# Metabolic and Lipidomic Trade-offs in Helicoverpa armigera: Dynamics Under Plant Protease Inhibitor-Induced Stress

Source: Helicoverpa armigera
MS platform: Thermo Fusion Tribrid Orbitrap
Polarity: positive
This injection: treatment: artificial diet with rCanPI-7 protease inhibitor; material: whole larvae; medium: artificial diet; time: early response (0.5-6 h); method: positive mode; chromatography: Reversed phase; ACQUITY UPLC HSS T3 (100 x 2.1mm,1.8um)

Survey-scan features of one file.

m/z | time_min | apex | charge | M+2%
395.349 | 6.23 | 4.6e4 | - | -
776.331 | 6.23 | 4.1e4 | - | -
790.555 | 6.26 | 1.1e5 | 1 | 16
469.470 | 6.26 | 7.9e4 | - | -
838.551 | 6.26 | 5.7e4 | 1 | -
491.371 | 6.26 | 4.3e4 | - | -
326.303 | 6.29 | 5.0e4 | - | -
725.564 | 6.29 | 4.7e4 | 1 | -
394.326 | 6.32 | 1.2e5 | 1 | -
409.412 | 6.32 | 5.6e4 | - | -
802.347 | 6.32 | 5.6e4 | - | -
368.423 | 6.32 | 5.6e4 | - | -
836.536 | 6.35 | 3.7e5 | 1 | -
372.345 | 6.35 | 1.4e5 | 1 | -
411.305 | 6.35 | 8.0e4 | - | -
492.881 | 6.35 | 5.4e4 | - | -
352.895 | 6.35 | 4.9e4 | - | -
635.483 | 6.35 | 4.5e4 | - | -
551.367 | 6.38 | 8.0e4 | 1 | -
442.422 | 6.38 | 7.7e4 | - | -
546.412 | 6.38 | 7.6e4 | 1 | -
429.402 | 6.38 | 6.3e4 | - | -
794.528 | 6.38 | 5.9e4 | 1 | -
403.333 | 6.38 | 5.1e4 | - | -
357.313 | 6.38 | 5.0e4 | - | -
636.516 | 6.38 | 4.2e4 | - | -
544.433 | 6.42 | 5.2e5 | 1 | -
439.354 | 6.42 | 4.7e5 | 1 | 5
537.331 | 6.42 | 3.7e5 | 1 | 3
543.412 | 6.42 | 2.9e5 | 1 | -
409.344 | 6.42 | 7.6e4 | 1 | -
517.364 | 6.42 | 7.1e4 | 1 | -
530.417 | 6.42 | 6.6e4 | 1 | -
853.535 | 6.42 | 5.9e4 | - | -
339.302 | 6.42 | 5.8e4 | - | -
483.341 | 6.42 | 5.1e4 | - | -
310.308 | 6.42 | 4.9e4 | - | -
381.313 | 6.42 | 4.1e4 | - | -
518.311 | 6.45 | 5.4e5 | 1 | 4
431.381 | 6.45 | 2.2e5 | 1 | -
409.290 | 6.45 | 1.8e5 | 1 | -
362.924 | 6.45 | 9.1e4 | - | -
545.249 | 6.45 | 8.4e4 | 1 | -
340.391 | 6.45 | 8.2e4 | 1 | -
362.300 | 6.45 | 7.0e4 | - | -
523.267 | 6.45 | 6.6e4 | 1 | -
634.872 | 6.45 | 5.8e4 | - | -
455.331 | 6.48 | 2.6e5 | 1 | -
430.361 | 6.48 | 2.0e5 | 1 | -
424.279 | 6.48 | 1.5e5 | - | -
226.950 | 6.48 | 8.9e4 | - | -
266.171 | 6.48 | 8.7e4 | - | -
420.882 | 6.48 | 7.6e4 | - | -
395.274 | 6.48 | 5.4e4 | - | -
453.327 | 6.51 | 2.2e5 | 1 | -
852.531 | 6.51 | 1.3e5 | - | -
422.300 | 6.51 | 6.3e4 | - | -
367.279 | 6.51 | 5.7e4 | - | -
411.323 | 6.51 | 5.3e4 | - | -
830.549 | 6.54 | 1.0e6 | 1 | -
498.898 | 6.54 | 9.2e4 | - | -
537.388 | 6.57 | 5.8e5 | 1 | 6
560.464 | 6.57 | 1.2e5 | 1 | -
553.362 | 6.57 | 9.8e4 | 1 | -
559.443 | 6.57 | 8.4e4 | 1 | -
488.869 | 6.57 | 6.1e4 | - | -
423.282 | 6.57 | 4.5e4 | - | -
565.361 | 6.60 | 8.9e5 | 1 | 6
543.379 | 6.60 | 2.6e5 | 1 | -
413.317 | 6.60 | 7.8e4 | 1 | -
424.894 | 6.60 | 7.3e4 | - | -
581.335 | 6.60 | 6.6e4 | - | -
328.319 | 6.63 | 3.5e5 | 1 | -
350.301 | 6.63 | 7.9e4 | - | -
654.328 | 6.63 | 5.3e4 | 1 | -
325.308 | 6.66 | 1.4e5 | 1 | -
566.885 | 6.66 | 8.2e4 | - | -
293.245 | 6.66 | 5.9e4 | - | -
637.302 | 6.66 | 5.4e4 | 1 | -
624.843 | 6.66 | 4.8e4 | - | -
423.464 | 6.69 | 7.9e5 | 1 | 5
351.323 | 6.69 | 1.1e5 | 1 | -
702.859 | 6.69 | 4.7e4 | - | -
334.308 | 6.69 | 4.5e4 | - | -
723.548 | 6.72 | 1.5e5 | 1 | -
715.241 | 6.78 | 5.2e4 | - | -
671.482 | 6.81 | 2.4e5 | 1 | -
407.330 | 6.81 | 2.3e5 | - | -
647.253 | 6.81 | 2.0e5 | 1 | -
687.476 | 6.81 | 1.5e5 | 1 | -
579.267 | 6.81 | 1.1e5 | 1 | -
685.461 | 6.81 | 7.5e4 | - | -
478.407 | 6.81 | 5.1e4 | - | -
381.334 | 6.81 | 4.5e4 | - | -
415.339 | 6.84 | 1.1e6 | 1 | 5
450.376 | 6.84 | 8.0e5 | 1 | 4
471.305 | 6.84 | 4.1e5 | 1 | -
433.349 | 6.84 | 3.6e5 | 1 | -
852.531 | 6.84 | 2.9e5 | - | -
511.280 | 6.84 | 2.3e5 | 1 | -
642.297 | 6.84 | 1.7e5 | 1 | -
887.674 | 6.84 | 9.4e4 | - | -
678.466 | 6.84 | 8.5e4 | 1 | -
904.523 | 6.84 | 6.0e4 | - | -
846.544 | 6.84 | 4.8e4 | - | -
629.414 | 6.84 | 4.5e4 | - | -
480.342 | 6.84 | 4.5e4 | - | -
569.238 | 6.84 | 4.4e4 | - | -
585.589 | 6.84 | 4.3e4 | - | -
826.516 | 6.84 | 4.2e4 | - | -
613.440 | 6.87 | 6.5e5 | 1 | -
573.448 | 6.87 | 4.0e5 | 1 | -
630.454 | 6.87 | 1.7e5 | - | -
635.409 | 6.87 | 1.6e5 | 1 | -
684.537 | 6.87 | 1.5e5 | - | -
682.521 | 6.87 | 1.4e5 | 1 | -
523.357 | 6.87 | 1.4e5 | - | -
745.531 | 6.87 | 8.2e4 | 1 | -
518.401 | 6.87 | 6.4e4 | - | -
455.313 | 6.87 | 4.9e4 | - | -
725.503 | 6.90 | 7.8e5 | 1 | -
923.499 | 6.90 | 6.6e5 | 1 | -
608.485 | 6.90 | 6.5e5 | 1 | -
523.318 | 6.90 | 4.2e5 | 1 | -
284.293 | 6.90 | 3.2e5 | 1 | -
747.485 | 6.90 | 2.9e5 | 1 | -
591.458 | 6.90 | 2.8e5 | 1 | -
689.492 | 6.90 | 2.7e5 | 1 | -
613.479 | 6.90 | 2.5e5 | - | -
940.525 | 6.90 | 2.5e5 | 1 | -
557.453 | 6.90 | 2.5e5 | 1 | -
772.508 | 6.90 | 2.0e5 | 1 | -
945.481 | 6.90 | 1.8e5 | 1 | 15
576.467 | 6.90 | 1.5e5 | - | -
478.384 | 6.90 | 1.3e5 | 1 | -
967.463 | 6.90 | 1.2e5 | 1 | -
631.451 | 6.90 | 1.2e5 | 1 | -
794.490 | 6.90 | 1.1e5 | 1 | -
770.492 | 6.90 | 1.1e5 | 1 | -
626.496 | 6.90 | 1.0e5 | 1 | -
373.230 | 6.90 | 1.0e5 | - | -
396.344 | 6.90 | 9.4e4 | - | -
365.103 | 6.90 | 9.4e4 | - | -
804.533 | 6.90 | 9.0e4 | 1 | -
549.373 | 6.90 | 9.0e4 | - | -
687.528 | 6.90 | 8.5e4 | 1 | -
545.339 | 6.90 | 7.4e4 | - | -
989.445 | 6.90 | 7.2e4 | 1 | -
788.503 | 6.90 | 6.6e4 | 1 | -
699.488 | 6.90 | 6.5e4 | 1 | -
544.417 | 6.90 | 6.5e4 | - | -
537.295 | 6.90 | 5.8e4 | - | -
810.522 | 6.90 | 5.8e4 | 1 | -
792.474 | 6.90 | 5.5e4 | - | -
905.488 | 6.90 | 5.0e4 | 1 | -
653.433 | 6.90 | 4.0e4 | - | -
703.521 | 6.93 | 1.1e6 | 1 | 7
615.456 | 6.93 | 5.1e5 | 1 | -
635.422 | 6.93 | 1.9e5 | 1 | -
637.438 | 6.93 | 1.4e5 | 1 | -
853.534 | 6.93 | 1.4e5 | - | -
312.324 | 6.93 | 8.0e4 | - | -
611.463 | 6.93 | 7.2e4 | 1 | -
440.308 | 6.93 | 7.0e4 | - | -
636.516 | 6.93 | 4.4e4 | - | -
384.345 | 6.96 | 6.4e5 | 1 | -
834.521 | 6.96 | 4.8e5 | 1 | -
685.511 | 6.96 | 3.1e5 | 1 | -
500.464 | 6.96 | 3.0e5 | 1 | -
705.538 | 6.96 | 1.4e5 | 1 | -
629.474 | 6.96 | 1.4e5 | 1 | -
727.520 | 6.96 | 1.3e5 | 1 | -
522.352 | 6.96 | 1.1e5 | - | -
428.382 | 6.96 | 1.1e5 | - | -
311.183 | 6.96 | 1.0e5 | - | -
669.466 | 6.96 | 7.5e4 | 1 | -
749.502 | 6.96 | 7.1e4 | 1 | -
654.490 | 6.96 | 7.0e4 | 1 | -
571.355 | 6.96 | 7.0e4 | - | -
685.539 | 6.96 | 6.8e4 | - | -
628.511 | 6.96 | 6.7e4 | - | -
544.335 | 6.96 | 6.7e4 | - | -
482.417 | 6.96 | 6.4e4 | 1 | -
962.627 | 6.96 | 5.9e4 | - | -
339.152 | 6.96 | 5.8e4 | - | -
556.856 | 6.96 | 5.5e4 | - | -
611.424 | 6.96 | 4.3e4 | - | -
664.511 | 6.96 | 4.2e4 | - | -
430.911 | 6.99 | 1.6e5 | - | -
426.464 | 6.99 | 1.4e5 | 1 | -
786.523 | 6.99 | 8.4e4 | 1 | -
680.505 | 6.99 | 6.5e4 | - | -
333.165 | 6.99 | 5.5e4 | - | -
635.482 | 6.99 | 5.4e4 | - | -
559.393 | 6.99 | 5.2e4 | - | -
356.313 | 6.99 | 4.1e4 | - | -
510.352 | 7.02 | 9.5e4 | 1 | -
894.567 | 7.02 | 6.1e4 | 1 | -
485.501 | 7.05 | 1.1e6 | 1 | 6
552.399 | 7.05 | 5.5e5 | 1 | 5
